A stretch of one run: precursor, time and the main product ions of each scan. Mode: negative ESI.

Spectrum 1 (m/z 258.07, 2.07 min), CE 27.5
intense (50-100%):
178.06
faint (0-15%):
80.91, 179.11

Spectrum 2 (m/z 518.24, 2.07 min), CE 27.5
intense (50-100%):
194.00
faint (0-15%):
195.12

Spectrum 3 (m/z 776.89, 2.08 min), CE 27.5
intense (50-100%):
258.04
faint (0-15%):
518.20, 540.24

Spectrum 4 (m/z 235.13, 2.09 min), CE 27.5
intense (50-100%):
160.03, 190.95
faint (0-15%):
74.02, 160.92, 192.05, 220.15

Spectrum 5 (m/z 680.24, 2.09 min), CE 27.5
intense (50-100%):
485.17
moderate (15-50%):
221.01, 407.16
faint (0-15%):
194.10, 338.25, 383.17, 408.21, 425.21, 486.18, 663.06

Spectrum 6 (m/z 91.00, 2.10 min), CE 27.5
intense (50-100%):
90.93
faint (0-15%):
59.00, 70.88, 88.99

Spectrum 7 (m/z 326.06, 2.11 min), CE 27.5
intense (50-100%):
235.95
moderate (15-50%):
164.09, 278.08
faint (0-15%):
160.93, 206.04, 266.03, 308.17

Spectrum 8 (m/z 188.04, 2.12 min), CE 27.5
intense (50-100%):
144.03

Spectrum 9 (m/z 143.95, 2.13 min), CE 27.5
intense (50-100%):
143.95
faint (0-15%):
143.31

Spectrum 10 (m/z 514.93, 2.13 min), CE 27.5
intense (50-100%):
188.07, 326.02
faint (0-15%):
143.99, 164.08, 236.03, 278.04

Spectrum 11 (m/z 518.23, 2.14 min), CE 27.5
intense (50-100%):
193.97
moderate (15-50%):
323.17
faint (0-15%):
195.03

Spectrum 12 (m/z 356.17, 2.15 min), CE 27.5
intense (50-100%):
194.06

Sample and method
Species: Rattus norvegicus
MS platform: Thermo Q Exactive Orbitrap
Material: brain tissue
Method: negative mode, reversed phase C18-PFP
This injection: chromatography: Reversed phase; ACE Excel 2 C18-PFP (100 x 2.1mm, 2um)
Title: Cocaine administration and withdrawal
